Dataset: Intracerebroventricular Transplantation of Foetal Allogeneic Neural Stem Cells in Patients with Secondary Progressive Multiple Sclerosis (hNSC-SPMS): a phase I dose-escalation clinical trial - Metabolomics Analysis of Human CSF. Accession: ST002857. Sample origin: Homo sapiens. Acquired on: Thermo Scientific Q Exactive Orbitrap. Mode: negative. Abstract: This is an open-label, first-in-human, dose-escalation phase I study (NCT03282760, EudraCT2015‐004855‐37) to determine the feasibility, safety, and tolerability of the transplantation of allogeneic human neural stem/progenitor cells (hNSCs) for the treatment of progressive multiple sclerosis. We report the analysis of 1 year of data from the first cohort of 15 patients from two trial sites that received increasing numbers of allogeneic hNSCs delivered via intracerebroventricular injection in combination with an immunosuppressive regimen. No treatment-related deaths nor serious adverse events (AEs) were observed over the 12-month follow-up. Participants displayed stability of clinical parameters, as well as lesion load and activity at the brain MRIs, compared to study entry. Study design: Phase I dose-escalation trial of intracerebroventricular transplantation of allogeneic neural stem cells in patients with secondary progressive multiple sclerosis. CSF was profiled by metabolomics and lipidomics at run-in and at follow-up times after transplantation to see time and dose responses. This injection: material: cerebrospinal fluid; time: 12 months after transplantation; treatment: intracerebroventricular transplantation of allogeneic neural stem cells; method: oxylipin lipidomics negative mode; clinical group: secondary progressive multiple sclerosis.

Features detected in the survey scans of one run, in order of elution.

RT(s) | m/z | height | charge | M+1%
225 | 431.2649 | 3.7e4 | - | -
225 | 431.2286 | 3.1e4 | - | -
225 | 153.0911 | 2.3e4 | - | -
225 | 169.0498 | 2.0e4 | - | -
226 | 705.3287 | 2.9e5 | 1 | 48
226 | 695.3000 | 5.1e4 | 1 | 41
226 | 242.1758 | 3.2e4 | - | -
226 | 467.2650 | 1.0e5 | - | -
226 | 237.0438 | 7.9e4 | - | -
226 | 253.0751 | 5.2e4 | - | -
227 | 257.1758 | 2.3e5 | 1 | 16
227 | 279.1581 | 4.5e4 | - | -
227 | 331.2492 | 2.7e4 | - | -
227 | 572.1123 | 2.5e4 | - | -
227 | 327.2177 | 2.3e4 | - | -
227 | 155.1068 | 2.0e4 | - | -
227 | 551.1478 | 5.8e4 | - | -
227 | 445.2962 | 5.2e4 | - | -
227 | 315.1813 | 4.1e4 | - | -
227 | 393.2283 | 2.7e4 | - | -
227 | 501.0875 | 2.0e4 | - | -
228 | 343.2127 | 8.2e4 | - | -
228 | 431.2193 | 5.8e4 | - | -
228 | 341.2334 | 3.2e4 | - | -
228 | 391.2858 | 2.0e4 | - | -
229 | 327.1638 | 2.2e4 | - | -
229 | 285.1344 | 1.5e5 | 1 | 16
229 | 211.0607 | 4.2e4 | - | -
229 | 431.2648 | 3.4e4 | - | -
230 | 411.2388 | 2.5e4 | - | -
230 | 315.1370 | 2.5e4 | - | -
230 | 377.0210 | 5.4e4 | - | -
230 | 411.0011 | 2.8e4 | - | -
231 | 243.1965 | 9.5e4 | - | -
231 | 425.0535 | 7.7e4 | 1 | 28
231 | 365.0345 | 3.9e4 | - | -
231 | 338.9848 | 2.3e4 | - | -
231 | 431.0328 | 3.0e5 | 1 | 30
231 | 168.0188 | 2.6e5 | - | -
231 | 195.0144 | 2.5e5 | - | -
